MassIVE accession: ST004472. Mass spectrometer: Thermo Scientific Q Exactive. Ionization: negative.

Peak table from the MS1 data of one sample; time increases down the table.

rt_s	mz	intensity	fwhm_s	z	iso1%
259	103.003	6.9e4	9	-	-
259	72.009	6.7e4	285	-	-
259	93.009	6.4e4	139	-	-
259	254.151	5.9e4	8	-	-
259	239.129	5.5e4	22	-	-
259	166.025	5.4e4	11	-	-
259	193.025	5.0e4	11	-	-
259	178.037	4.9e4	10	-	-
259	169.025	3.6e4	29	-	-
260	192.115	9.2e4	4	-	-
260	145.050	9.2e4	7	-	-
260	135.020	8.4e4	10	-	-
260	301.023	8.2e4	7	-	-
260	162.019	8.1e4	19	-	-
260	177.092	7.8e4	7	-	-
260	190.051	7.4e4	10	-	-
260	179.032	6.7e4	7	-	-
260	153.030	6.5e4	10	-	-
260	134.036	6.3e4	10	-	-
260	206.032	6.2e4	7	-	-
260	144.020	6.0e4	34	-	-
260	150.019	6.0e4	23	-	-
260	153.041	3.2e4	10	-	-
262	181.025	9.9e4	8	-	-
262	287.222	9.9e4	6	-	-
262	111.020	9.7e4	28	-	-
262	369.300	9.4e4	6	-	-
262	71.013	9.2e4	9	-	-
262	206.020	9.2e4	10	-	-
262	212.104	9.0e4	8	-	-
262	113.035	8.9e4	11	-	-
262	94.030	8.8e4	11	-	-
262	169.087	8.4e4	14	-	-
262	313.180	8.4e4	6	-	-
262	114.019	8.2e4	16	-	-
262	190.025	8.2e4	11	-	-
262	229.144	7.9e4	7	-	-
262	191.107	7.8e4	54	-	-
262	109.040	7.8e4	118	-	-
262	155.071	7.3e4	8	-	-
262	377.003	7.2e4	7	-	-
262	127.040	6.9e4	10	-	-
262	117.055	6.8e4	19	-	-
262	91.030	6.7e4	10	-	-
262	159.042	6.6e4	7	-	-
262	200.119	6.5e4	192	-	-
262	170.082	6.3e4	10	-	-
262	110.036	6.2e4	10	-	-
262	120.056	6.2e4	36	-	-
262	155.009	6.1e4	11	-	-
262	165.030	6.0e4	10	-	-
262	201.149	5.9e4	10	-	-
262	87.020	5.8e4	14	-	-
262	99.020	5.8e4	16	-	-
262	183.139	5.6e4	7	-	-
262	111.009	5.6e4	13	-	-
262	110.025	5.2e4	55	-	-
262	209.020	5.0e4	11	-	-
262	100.004	4.7e4	22	-	-
262	205.036	4.7e4	11	-	-
262	126.019	3.2e4	23	-	-
262	180.005	2.9e4	31	-	-
263	127.076	9.0e4	9	-	-
263	152.035	8.4e4	374	-	-
263	211.134	7.1e4	13	-	-
263	139.076	6.9e4	11	-	-
263	125.035	6.9e4	11	-	-
263	332.916	6.7e4	6	-	-
263	173.081	6.6e4	7	-	-
263	159.066	5.8e4	17	-	-
263	176.035	4.8e4	31	-	-
263	112.040	4.5e4	32	-	-
263	164.010	4.1e4	197	-	-
263	113.061	4.1e4	9	-	-
263	166.051	4.0e4	253	-	-
264	132.868	5.1e4	10	-	-
264	357.155	3.9e4	6	-	-
266	96.009	7.9e4	242	-	-
266	297.134	7.2e4	7	-	-
266	151.040	6.3e4	38	-	-
266	147.020	4.1e4	241	-	-
266	182.009	2.8e4	145	-	-
267	257.925	2.6e4	71	-	-
267	91.022	1.6e4	9	-	-
267	134.866	1.3e4	8	-	-
269	275.935	2.0e4	75	-	-
269	259.920	1.8e4	63	-	-
269	155.994	1.8e4	161	-	-
269	286.912	1.7e4	38	-	-
269	254.882	1.7e4	32	-	-
269	179.010	1.7e4	157	-	-
269	208.025	1.5e4	148	-	-
269	147.946	1.5e4	21	-	-
269	181.054	1.3e4	32	-	-
269	107.050	1.2e4	9	-	-
270	194.906	5.3e4	61	-	-
270	298.913	2.9e4	65	-	-
270	197.958	2.1e4	78	-	-
270	299.971	2.0e4	69	-	-
270	156.944	2.0e4	117	-	-
270	380.905	1.9e4	81	-	-
270	171.020	1.6e4	80	-	-
270	148.906	1.5e4	15	-	-
270	335.902	1.4e4	6	-	-
270	196.072	1.4e4	126	-	-
270	272.883	1.2e4	8	-	-
270	109.015	1.0e4	21	-	-
272	222.990	6.2e4	71	-	-
272	119.059	2.9e4	9	-	-
272	232.924	2.6e4	66	-	-
272	313.931	2.5e4	47	-	-
272	237.950	1.7e4	59	-	-
272	221.994	1.6e4	72	-	-
272	300.870	1.4e4	133	-	-
272	252.884	1.4e4	23	-	-
272	164.994	1.3e4	14	-	-
273	95.010	8.8e4	15	-	-
273	94.951	6.8e4	24	-	-
273	336.898	4.6e4	52	-	-
273	236.953	3.5e4	69	-	-
273	218.976	2.1e4	62	-	-
273	76.991	1.3e4	44	-	-
273	234.158	1.2e4	11	-	-
273	163.040	1.1e4	9	-	-
275	276.931	7.4e4	72	-	-
275	118.976	2.2e4	11	-	-
275	120.987	2.1e4	11	-	-
275	154.062	1.3e4	74	-	-
275	301.967	1.3e4	29	-	-
275	130.060	1.3e4	14	-	-
275	136.974	1.2e4	11	-	-
276	96.985	4.9e4	192	-	-
276	83.036	1.9e4	26	-	-
276	76.948	1.3e4	27	-	-
278	194.940	2.9e4	66	-	-
278	74.024	1.7e4	111	-	-
278	127.015	1.3e4	12	-	-
279	137.966	2.2e4	167	-	-
279	116.025	1.1e4	23	-	-
281	198.954	7.9e4	84	-	-
281	254.961	1.9e4	75	-	-
281	548.015	1.2e4	14	-	-
281	220.936	1.2e4	51	-	-
282	278.000	6.3e4	87	-	-
282	138.970	1.4e4	72	-	-
282	320.047	1.4e4	51	-	-
282	144.975	1.3e4	48	-	-
282	171.077	1.2e4	21	-	-
282	209.067	1.0e4	23	-	-
282	256.961	1.0e4	21	-	-
284	170.997	1.6e4	17	-	-
284	124.004	1.3e4	133	-	-
285	167.065	1.9e4	132	-	-
285	257.015	1.2e4	17	-	-
285	130.051	1.1e4	39	-	-
287	94.951	9.1e4	57	-	-
287	300.968	7.5e4	77	-	-
287	77.969	4.1e4	200	-	-
287	78.967	3.4e4	192	-	-
287	181.009	2.1e4	57	-	-
287	97.029	1.4e4	59	-	-
287	277.931	1.3e4	48	-	-
287	175.124	1.2e4	20	-	-
287	314.905	1.0e4	11	-	-
287	265.148	9.8e3	14	-	-
287	149.035	9.5e3	18	-	-
288	262.983	1.9e4	65	-	-
288	100.022	1.5e4	124	-	-
288	404.941	1.2e4	59	-	-
288	90.028	1.2e4	18	-	-
288	180.926	1.0e4	33	-	-
288	180.991	9.2e3	20	-	-
290	295.183	1.2e4	24	-	-
290	189.042	1.1e4	37	-	-
291	117.001	2.6e4	240	-	-
291	163.026	2.0e4	26	-	-
291	340.924	2.0e4	60	-	-
291	130.060	1.8e4	9	-	-
291	199.097	1.5e4	89	-	-
291	304.993	1.2e4	15	-	-
291	210.015	1.2e4	48	-	-
291	154.087	1.1e4	23	-	-
291	152.046	1.1e4	42	-	-
291	331.919	1.0e4	14	-	-
293	118.975	3.4e4	66	-	-
293	121.021	1.6e4	276	-	-
293	162.960	1.6e4	56	-	-
293	140.919	1.6e4	56	-	-
293	77.015	1.5e4	152	-	-
293	295.191	1.2e4	12	-	-
293	206.032	9.9e3	11	-	-
294	322.950	1.9e4	60	-	-
294	302.928	1.4e4	41	-	-
296	214.135	1.3e4	45	-	-
297	95.010	8.7e4	44	-	-
297	119.058	3.4e4	58	-	-
297	188.939	1.8e4	63	-	-
297	125.900	1.3e4	15	-	-
299	339.927	2.8e4	158	-	-
299	142.917	1.7e4	71	-	-
299	331.126	1.5e4	93	-	-
299	121.040	1.2e4	12	-	-
299	344.974	1.0e4	11	-	-
300	159.009	7.2e4	75	-	-
302	95.952	1.7e4	96	-	-
303	175.015	1.1e4	16	-	-
305	94.951	7.7e4	10	-	-
305	115.003	3.6e4	106	-	-
305	118.976	3.1e4	9	-	-
305	108.021	2.9e4	7	-	-
305	120.987	2.9e4	9	-	-
305	265.037	2.0e4	154	-	-
305	303.997	1.9e4	149	-	-
305	161.021	1.4e4	136	-	-
305	123.034	1.2e4	18	-	-
305	100.946	1.1e4	18	-	-
306	98.967	1.3e4	16	-	-
306	208.036	1.3e4	18	-	-
306	127.015	1.2e4	10	-	-
306	206.032	1.2e4	18	-	-
306	360.935	1.2e4	22	-	-
306	151.026	1.1e4	22	-	-
306	140.035	1.1e4	12	-	-
308	116.043	1.4e4	10	-	-
308	180.991	1.2e4	15	-	-
308	153.042	1.2e4	12	-	-
308	252.884	9.8e3	15	-	-
309	73.012	1.5e4	127	-	-
309	130.014	1.2e4	9	-	-
309	151.051	9.8e3	13	-	-
311	241.001	3.6e4	68	-	-
311	293.016	1.9e4	48	-	-
311	170.028	1.3e4	39	-	-
312	178.963	2.0e4	75	-	-
312	151.948	1.5e4	78	-	-
314	108.021	3.5e4	13	-	-
314	125.900	1.3e4	53	-	-
315	129.030	1.7e4	109	-	-
315	343.898	1.3e4	57	-	-
315	149.108	9.6e3	13	-	-
317	130.060	1.4e4	20	-	-
317	101.028	1.3e4	39	-	-
317	76.948	1.1e4	48	-	-
317	344.974	1.0e4	17	-	-
317	140.963	9.4e3	11	-	-
320	94.951	7.6e4	20	-	-
320	83.036	1.1e4	25	-	-
321	95.010	7.4e4	20	-	-
321	119.059	2.9e4	15	-	-
321	121.072	2.6e4	15	-	-
321	155.064	2.0e4	9	-	-
321	126.951	1.9e4	9	-	-
321	122.967	1.5e4	54	-	-
321	163.040	1.2e4	27	-	-
323	198.991	1.9e4	69	-	-
323	164.994	1.2e4	84	-	-
324	151.040	5.6e4	25	-	-
324	101.035	1.1e4	14	-	-
327	108.021	3.4e4	9	-	-
329	206.082	1.6e4	17	-	-
329	140.986	1.1e4	12	-	-
329	210.004	1.0e4	17	-	-
329	76.991	1.0e4	11	-	-
330	151.026	1.2e4	23	-	-
330	320.047	1.1e4	17	-	-
330	179.032	1.0e4	26	-	-
332	151.040	5.8e4	20	-	-
332	111.045	1.3e4	74	-	-
333	210.015	1.4e4	18	-	-
333	295.191	1.2e4	42	-	-
335	152.021	1.2e4	26	-	-
335	130.060	1.2e4	23	-	-
335	209.067	1.0e4	11	-	-
336	178.972	1.7e4	136	-	-
336	234.158	1.3e4	29	-	-
336	318.876	1.2e4	62	-	-
336	118.969	1.2e4	20	-	-
336	133.049	1.0e4	30	-	-
338	250.981	5.8e4	64	-	-
338	126.950	2.7e4	24	-	-
338	245.139	1.5e4	15	-	-
338	136.048	1.3e4	21	-	-
338	548.015	1.3e4	17	-	-
338	130.051	1.2e4	18	-	-
338	170.028	1.2e4	27	-	-
341	97.965	3.0e4	51	-	-
341	169.833	1.6e4	37	-	-
341	252.941	1.4e4	69	-	-
341	152.046	1.1e4	23	-	-
342	252.978	2.2e4	70	-	-
342	313.908	1.3e4	42	-	-
342	132.920	1.3e4	24	-	-
342	129.019	1.2e4	45	-	-
342	125.024	1.0e4	14	-	-
344	210.931	8.0e4	51	-	-
344	108.021	3.1e4	20	-	-
344	278.975	2.4e4	80	-	-
344	311.912	1.4e4	28	-	-
345	276.978	6.2e4	75	-	-
345	128.999	3.9e4	34	-	-
345	250.048	3.2e4	40	-	-
345	329.922	2.7e4	51	-	-
345	121.015	1.9e4	121	-	-
345	388.877	1.7e4	49	-	-
345	108.902	1.7e4	49	-	-
345	157.025	1.1e4	12	-	-
345	100.946	1.1e4	17	-	-
345	130.014	9.8e3	17	-	-
347	221.053	1.7e4	52	-	-
347	158.015	1.3e4	33	-	-
347	127.015	1.3e4	36	-	-
347	179.046	1.1e4	10	-	-
348	74.962	4.6e4	204	-	-
348	152.883	1.9e4	40	-	-
348	139.051	1.1e4	16	-	-
350	96.922	3.2e4	48	-	-
350	136.891	2.6e4	51	-	-
350	98.967	2.4e4	46	-	-
350	87.028	1.1e4	12	-	-
350	404.941	9.0e3	18	-	-
351	134.894	6.9e4	52	-	-
351	150.886	1.8e4	37	-	-
351	130.060	1.7e4	15	-	-
351	70.946	1.7e4	33	-	-
351	125.900	1.4e4	24	-	-
351	72.943	1.4e4	18	-	-
351	189.005	1.0e4	10	-	-
353	173.004	6.0e4	57	-	-
353	108.021	3.2e4	10	-	-
353	130.996	2.6e4	40	-	-
353	143.025	1.9e4	139	-	-
353	108.045	1.2e4	45	-	-
353	133.049	1.0e4	15	-	-
354	156.018	3.9e4	42	-	-
354	225.026	3.9e4	37	-	-
354	224.165	3.3e4	36	-	-
354	314.905	2.0e4	88	-	-
354	110.899	1.5e4	33	-	-
356	209.934	2.3e4	52	-	-
356	357.938	2.1e4	155	-	-
356	138.970	1.2e4	16	-	-
356	227.023	1.1e4	10	-	-
357	176.975	5.1e4	141	-	-
357	332.916	4.8e4	67	-	-
357	331.919	2.6e4	72	-	-
357	175.001	2.2e4	71	-	-
357	196.842	1.5e4	43	-	-
357	286.912	1.5e4	37	-	-
357	92.975	1.3e4	49	-	-
357	173.082	1.3e4	36	-	-
359	151.040	6.0e4	15	-	-
359	118.918	4.5e4	49	-	-
359	130.957	2.4e4	54	-	-
359	252.045	2.3e4	46	-	-
359	188.021	2.1e4	182	-	-
359	197.020	1.7e4	204	-	-
359	277.067	1.4e4	40	-	-
360	99.962	1.4e4	16	-	-
360	179.032	1.2e4	13	-	-
360	158.046	1.1e4	13	-	-
362	275.981	1.9e4	58	-	-
362	390.874	1.4e4	28	-	-
363	152.939	2.4e4	126	-	-
363	183.037	2.2e4	110	-	-
363	177.905	1.6e4	46	-	-
363	234.158	1.3e4	33	-	-
363	111.045	1.2e4	24	-	-
363	380.905	1.1e4	15	-	-
363	76.948	1.0e4	18	-	-
363	140.963	9.9e3	16	-	-
365	124.040	1.3e4	42	-	-
365	197.154	1.2e4	10	-	-
365	187.026	1.1e4	18	-	-
365	139.051	1.1e4	6	-	-
366	126.951	2.7e4	9	-	-
366	121.072	2.6e4	9	-	-
366	199.097	1.4e4	31	-	-
366	253.144	1.3e4	16	-	-
366	156.030	1.3e4	42	-	-
366	170.036	1.1e4	16	-	-
368	121.944	7.4e4	91	-	-
368	139.023	3.5e4	207	-	-
368	76.959	2.1e4	97	-	-
368	345.149	1.6e4	31	-	-
368	275.935	1.1e4	16	-	-
369	95.010	5.7e4	12	-	-
371	214.135	1.2e4	18	-	-
372	154.014	2.0e4	216	-	-
372	299.971	1.3e4	19	-	-
372	152.021	1.3e4	33	-	-
372	188.046	1.1e4	13	-	-
372	328.168	1.0e4	7	-	-
374	151.040	6.2e4	16	-	-
374	169.833	1.1e4	10	-	-
375	161.108	5.0e4	170	-	-
375	80.965	3.6e4	171	-	-
377	203.032	1.3e4	54	-	-
377	295.191	1.1e4	28	-	-
378	316.879	2.7e4	171	-	-
378	128.045	1.5e4	142	-	-
